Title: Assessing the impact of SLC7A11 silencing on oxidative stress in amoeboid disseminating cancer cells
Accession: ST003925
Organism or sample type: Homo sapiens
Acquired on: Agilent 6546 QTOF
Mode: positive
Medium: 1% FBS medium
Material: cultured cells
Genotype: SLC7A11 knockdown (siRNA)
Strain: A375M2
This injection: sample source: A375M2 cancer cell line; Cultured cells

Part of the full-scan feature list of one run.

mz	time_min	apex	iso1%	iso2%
102.942	9.03	6.4e3	-	-
211.143	9.03	5.8e3	-	-
409.201	9.03	5.3e3	-	-
206.928	9.03	4.2e3	-	-
275.145	9.03	4.1e3	-	-
178.896	9.03	4.1e3	-	-
327.200	9.05	8.9e3	-	-
136.061	9.05	6.9e3	-	-
224.885	9.05	5.1e3	-	-
676.752	9.05	4.6e3	-	-
109.942	9.06	8.5e3	-	-
626.769	9.06	8.2e3	-	-
282.891	9.06	7.1e3	-	-
159.148	9.06	4.6e3	-	-
365.156	9.06	4.2e3	-	-
441.786	9.06	4.0e3	82	-
118.946	9.08	8.0e3	-	-
302.891	9.08	6.8e3	-	-
648.751	9.08	5.7e3	-	-
226.897	9.08	3.9e3	-	-
181.930	9.08	3.8e3	-	-
223.140	9.10	1.2e4	-	-
218.909	9.10	5.5e3	-	-
233.890	9.10	5.2e3	-	-
218.939	9.11	1.3e4	-	-
136.930	9.11	1.0e4	-	-
258.881	9.11	9.8e3	-	-
578.363	9.13	1.1e4	39	-
599.388	9.13	5.1e3	43	-
228.923	9.13	4.9e3	-	-
197.923	9.13	4.7e3	-	-
210.072	9.13	4.6e3	-	-
764.790	9.13	4.1e3	-	-
255.944	9.13	4.0e3	-	-
545.947	9.13	3.8e3	-	-
298.869	9.15	1.6e4	-	-
227.174	9.15	1.4e4	-	-
230.889	9.15	6.6e3	-	-
100.963	9.15	6.3e3	-	-
147.091	9.15	5.6e3	-	-
140.949	9.16	1.2e4	-	-
304.885	9.16	8.3e3	-	-
100.111	9.16	7.5e3	-	-
224.905	9.16	4.6e3	-	-
217.103	9.16	3.9e3	-	-
104.950	9.16	3.8e3	-	-
590.364	9.18	6.9e3	-	-
278.905	9.18	5.1e3	-	-
670.733	9.18	4.4e3	-	-
120.953	9.18	4.1e3	-	-
124.075	9.20	7.8e3	-	-
103.955	9.20	4.9e3	-	-
320.204	9.20	4.1e3	-	-
146.972	9.21	6.4e3	-	-
320.851	9.21	5.2e3	-	-
764.782	9.21	4.3e3	-	-
148.970	9.21	4.0e3	-	-
102.091	9.23	1.2e4	-	-
241.087	9.23	7.1e3	-	-
340.845	9.23	4.2e3	-	-
165.053	9.25	1.0e4	-	-
200.899	9.25	3.9e3	-	-
329.109	9.26	1.4e4	-	-
120.080	9.26	1.3e4	-	-
107.048	9.26	6.2e3	-	-
453.228	9.26	4.3e3	-	-
123.045	9.28	8.4e3	-	-
124.060	9.30	1.0e4	-	-
112.977	9.30	7.8e3	-	-
752.888	9.30	5.7e3	-	-
174.023	9.30	4.7e3	-	-
616.820	9.30	4.4e3	-	-
655.133	9.30	4.3e3	-	-
786.766	9.30	3.9e3	-	-
127.065	9.31	2.0e4	13	-
365.968	9.31	1.8e4	-	-
202.923	9.31	1.8e4	-	-
572.993	9.31	9.7e3	-	-
719.982	9.31	7.5e3	-	-
560.960	9.31	7.4e3	-	-
183.014	9.31	7.2e3	-	-
380.955	9.31	7.0e3	-	-
758.903	9.31	6.4e3	-	-
253.538	9.31	6.4e3	-	-
753.852	9.31	6.2e3	-	-
142.014	9.31	6.1e3	-	-
487.043	9.31	5.6e3	-	-
124.042	9.31	5.5e3	-	-
775.841	9.31	5.5e3	-	-
150.075	9.31	5.3e3	-	-
299.052	9.31	5.3e3	-	-
339.964	9.31	4.9e3	-	-
841.787	9.31	4.6e3	-	-
615.848	9.31	4.6e3	-	-
381.943	9.31	4.4e3	-	-
676.741	9.31	4.2e3	-	-
609.834	9.31	3.8e3	-	-
652.069	9.31	3.8e3	-	-
714.941	9.33	1.9e4	17	-
407.955	9.33	1.8e4	-	-
128.001	9.33	1.8e4	-	-
331.085	9.33	1.7e4	21	-
848.184	9.33	1.7e4	41	-
100.027	9.33	1.7e4	-	-
496.113	9.33	1.6e4	38	24
599.882	9.33	1.6e4	-	-
418.877	9.33	1.6e4	-	-
533.937	9.33	1.3e4	-	-
736.920	9.33	1.2e4	21	-
571.884	9.33	1.2e4	-	-
409.181	9.33	1.1e4	-	-
440.859	9.33	1.1e4	-	-
621.863	9.33	9.4e3	-	-
677.128	9.33	9.0e3	-	-
632.787	9.33	8.7e3	-	-
369.041	9.33	8.4e3	-	-
112.006	9.33	8.3e3	-	-
474.118	9.33	8.2e3	-	-
524.005	9.33	7.5e3	-	-
786.900	9.33	7.1e3	-	-
791.810	9.33	6.9e3	-	-
101.011	9.33	6.9e3	-	-
720.949	9.33	6.8e3	-	-
742.933	9.33	6.4e3	-	-
550.999	9.33	6.3e3	-	-
531.006	9.33	6.2e3	-	-
593.863	9.33	6.1e3	-	-
361.967	9.33	5.6e3	-	-
934.860	9.33	5.5e3	-	-
769.817	9.33	5.4e3	-	-
698.964	9.33	5.3e3	51	91
341.041	9.33	5.2e3	-	-
380.946	9.33	5.1e3	-	-
797.821	9.33	5.1e3	-	-
192.032	9.33	5.0e3	-	-
978.826	9.33	5.0e3	-	-
753.865	9.33	5.0e3	-	-
462.841	9.33	4.9e3	-	-
956.844	9.33	4.8e3	-	-
534.078	9.33	4.8e3	-	-
934.870	9.33	4.6e3	-	-
797.832	9.33	4.6e3	-	-
813.790	9.33	4.6e3	-	-
720.965	9.33	4.6e3	-	-
808.752	9.33	4.5e3	-	-
738.033	9.33	4.5e3	-	-
373.946	9.33	4.4e3	-	-
336.054	9.33	4.2e3	-	-
583.905	9.33	4.0e3	-	-
605.892	9.33	4.0e3	-	-
609.827	9.33	4.0e3	-	-
808.747	9.33	4.0e3	-	-
507.022	9.33	3.9e3	-	-
1011.737	9.33	3.9e3	-	-
722.931	9.33	3.8e3	-	-
417.908	9.33	3.8e3	-	-
265.102	9.35	1.7e4	-	-
566.977	9.35	1.3e4	20	-
661.151	9.35	9.1e3	40	-
167.058	9.35	9.0e3	-	-
668.047	9.35	8.6e3	-	-
704.012	9.35	8.1e3	27	-
287.084	9.35	8.0e3	29	-
769.827	9.35	6.8e3	-	-
764.913	9.35	6.6e3	-	-
155.153	9.35	5.9e3	-	-
671.112	9.35	5.7e3	-	-
594.837	9.35	5.6e3	38	-
328.064	9.35	5.6e3	-	-
594.844	9.35	5.5e3	38	-
303.060	9.35	5.2e3	-	-
780.883	9.35	5.2e3	-	-
344.042	9.35	4.9e3	-	-
485.055	9.35	4.8e3	-	-
420.854	9.35	4.8e3	-	-
299.996	9.35	4.6e3	-	-
835.771	9.35	4.5e3	-	-
605.900	9.35	4.5e3	-	-
676.752	9.35	4.3e3	-	-
950.829	9.35	4.2e3	-	-
912.876	9.35	4.0e3	-	-
710.023	9.35	3.9e3	-	-
267.100	9.35	3.8e3	-	-
940.881	9.35	3.8e3	-	-
716.037	9.35	3.8e3	-	-
512.090	9.36	1.7e4	26	-
396.895	9.36	1.5e4	-	-
143.996	9.36	1.2e4	-	-
732.015	9.36	7.5e3	-	-
266.104	9.36	6.0e3	-	-
725.998	9.36	5.4e3	-	-
764.922	9.36	4.9e3	-	-
328.070	9.36	4.0e3	-	-
212.039	9.38	6.5e3	-	-
140.055	9.38	4.1e3	-	-
316.210	9.40	7.6e3	-	-
134.099	9.40	4.9e3	-	-
275.145	9.40	4.6e3	-	-
785.796	9.40	4.1e3	-	-
249.998	9.41	5.1e3	-	-
